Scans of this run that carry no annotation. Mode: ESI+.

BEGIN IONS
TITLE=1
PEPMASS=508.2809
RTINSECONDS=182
70.0319 335
86.0656 142
116.0438 373
120.0544 296
129.0769 565
136.0513 738
155.0595 278
158.0954 120
167.0602 556
168.0628 115
171.0548 146
183.1297 258
185.0726 680
186.0760 139
217.1167 865
218.1189 238
226.1387 999
227.1415 273
229.1388 838
230.1411 126
233.0798 435
233.1136 156
234.0829 133
244.1505 451
245.1137 349
261.1097 169
279.1212 263
280.1239 112
320.1495 124
326.1988 149
337.2148 358
365.2103 250
389.2107 424
390.2147 262
504.2785 203
505.2814 176
END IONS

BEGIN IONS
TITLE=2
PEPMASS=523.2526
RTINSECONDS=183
70.0320 330
86.0652 135
110.0429 74
116.0441 393
120.0546 758
127.0613 81
129.0765 115
136.0511 999
137.0545 100
141.0418 84
143.0574 88
155.0591 185
169.1140 77
171.0552 120
183.1305 88
197.1116 82
215.1201 157
217.1167 938
218.1190 169
233.1125 722
234.1159 136
245.1138 516
246.1155 88
261.1090 738
262.1125 124
263.1247 487
264.1284 119
308.1469 122
360.1838 144
407.2183 211
408.1859 180
408.2188 74
409.1875 94
520.3063 254
521.3102 94
523.2513 117
END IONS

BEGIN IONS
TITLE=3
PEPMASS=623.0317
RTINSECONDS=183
110.0440 56
120.0544 65
129.0770 46
155.0583 47
171.0551 74
183.1293 61
189.0673 51
287.9348 40
289.9318 60
290.9159 50
291.9272 39
331.9429 95
351.1933 44
351.9515 87
353.9467 50
373.9573 46
393.9638 227
413.9703 140
415.9656 136
455.9821 195
457.9773 57
475.9899 221
477.9853 340
478.9808 45
540.0036 999
541.0048 99
558.0153 342
623.0316 974
END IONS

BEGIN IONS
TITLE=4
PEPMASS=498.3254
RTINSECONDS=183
70.0319 57
86.0655 51
127.0611 484
128.0640 41
155.0590 999
156.0622 101
183.1295 82
185.1451 30
211.1262 35
231.1536 38
240.1554 201
241.1585 35
250.1399 29
268.1519 269
269.1552 54
322.2032 21
339.2294 82
340.2330 21
367.2259 45
END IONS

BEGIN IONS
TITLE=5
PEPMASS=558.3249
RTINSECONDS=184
70.0318 143
72.0475 30
86.0653 34
120.0542 72
126.0292 53
129.0770 38
136.0511 393
137.0546 42
147.0899 30
155.0590 160
171.0561 29
171.1282 80
183.1295 132
195.0942 54
199.1259 47
211.1273 44
217.1165 249
218.1194 37
226.1388 42
229.1378 48
230.1422 34
235.1283 158
240.1558 41
244.1508 196
245.1134 88
245.1531 32
252.1198 87
263.1253 999
264.1291 191
327.2003 43
337.2140 259
338.2165 44
360.1832 936
361.1864 285
362.1896 34
365.2102 146
END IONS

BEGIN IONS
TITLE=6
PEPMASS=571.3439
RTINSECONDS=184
70.0318 70
86.0293 180
86.0658 161
115.0596 29
120.0539 82
127.0611 37
129.0774 60
132.0400 30
132.0770 31
136.0514 35
143.0575 171
143.0941 63
155.0595 57
157.0755 51
169.1130 27
171.0555 409
173.0721 27
183.1302 56
187.0892 39
189.0690 47
189.1042 102
197.1108 62
199.0895 27
211.1254 33
215.1222 241
226.1031 37
226.1385 27
229.1385 438
230.1415 36
243.1187 104
244.1159 43
270.1312 27
284.1478 46
302.1595 999
303.1629 183
415.2504 37
END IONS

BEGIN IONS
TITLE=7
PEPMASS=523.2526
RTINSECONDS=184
70.0321 401
86.0294 146
86.0653 223
110.0437 101
116.0438 425
120.0544 994
121.0589 97
126.0299 98
127.0601 133
129.0778 212
136.0511 999
137.0541 112
143.0580 139
143.0950 108
155.0601 184
166.0656 91
169.1129 106
171.0550 297
183.1284 136
197.1082 102
217.1162 915
218.1197 161
233.1119 919
234.1154 194
245.1135 465
261.1094 959
262.1140 130
263.1246 426
308.1456 186
336.1455 101
360.1840 101
407.2214 299
408.1836 167
520.3060 282
521.3082 136
523.2525 102
END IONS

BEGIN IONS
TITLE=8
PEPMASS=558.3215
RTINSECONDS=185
70.0318 113
120.0546 70
122.0011 50
129.0770 47
131.0604 49
136.0514 512
143.0615 60
155.0603 141
171.0575 64
171.1284 54
183.1298 137
195.0952 55
199.1263 60
211.1280 51
217.1163 341
218.1194 49
229.1384 61
235.1288 294
240.1558 48
244.1503 212
245.1127 161
252.1203 80
263.1255 718
264.1285 124
304.6796 49
327.2006 49
337.2139 288
338.2173 60
360.1832 999
361.1860 253
365.2085 216
366.2105 49
383.2135 74
426.7468 74
427.2502 51
522.2487 74
END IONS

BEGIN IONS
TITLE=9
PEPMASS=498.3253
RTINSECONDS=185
70.0315 109
86.0656 106
110.0446 34
115.0595 22
116.0438 32
120.0541 82
127.0611 529
128.0646 54
129.0764 34
136.0505 28
143.0577 21
143.0940 33
155.0591 999
156.0622 130
169.1120 33
171.0564 34
183.1295 150
184.1346 25
185.1453 31
197.1111 39
209.1109 25
211.1267 49
213.1434 24
229.1370 60
231.1530 41
240.1558 184
241.1601 27
268.1516 256
269.1547 45
280.1515 22
322.2014 25
339.2282 77
340.2344 28
367.2244 51
END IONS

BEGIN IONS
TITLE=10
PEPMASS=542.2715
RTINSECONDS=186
70.0317 289
84.0499 189
86.0292 91
86.0663 171
116.0434 110
120.0546 302
129.0765 273
136.0518 284
155.0593 131
166.0655 121
169.1123 355
171.0563 132
181.0768 111
183.1301 147
189.0681 93
197.1095 210
201.1055 115
208.0791 173
209.0773 83
211.1268 84
213.1420 77
215.1219 145
217.1171 168
226.1391 188
229.1031 98
229.1386 118
244.1512 113
245.1128 96
263.1252 999
264.1289 218
302.1592 103
326.1615 131
341.1720 99
365.2090 82
405.1777 98
426.2733 99
END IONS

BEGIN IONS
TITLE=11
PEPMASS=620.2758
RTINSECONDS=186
70.0319 87
116.0435 66
120.0545 101
129.0769 50
136.0513 110
155.0591 45
167.0606 52
185.0729 81
189.0669 49
201.1051 89
217.1163 555
218.1200 100
229.1023 53
233.0800 122
244.1496 68
245.1137 342
246.1166 68
261.0773 119
263.1255 113
289.9319 65
331.9435 111
337.2133 58
351.9509 81
360.1843 109
393.9637 213
413.9697 127
415.9673 129
455.9835 212
457.9789 68
475.9895 230
477.9849 363
478.9851 42
540.0039 999
541.0063 117
558.0148 314
608.3785 66
END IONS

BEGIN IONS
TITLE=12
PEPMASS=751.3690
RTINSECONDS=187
70.0319 290
86.0294 147
86.0659 160
120.0550 216
127.0611 139
129.0771 192
136.0512 331
143.0585 130
155.0587 199
166.0651 372
169.1123 351
171.0555 430
189.0676 185
197.1098 393
209.0747 187
227.0869 157
233.1131 341
244.1111 151
245.1117 138
261.1098 639
263.1252 999
264.1285 155
286.1276 132
302.1595 928
326.1612 773
343.1535 162
357.1672 149
360.1840 380
392.1733 139
428.2446 212
461.2358 210
474.1940 147
489.2312 895
490.2327 294
588.3018 134
751.3686 823
END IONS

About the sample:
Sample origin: Bacillus sp.
Mass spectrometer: impact HD
Sample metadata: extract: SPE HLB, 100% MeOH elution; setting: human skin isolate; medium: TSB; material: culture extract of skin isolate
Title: Human Skin Microbiome Isolates
Repository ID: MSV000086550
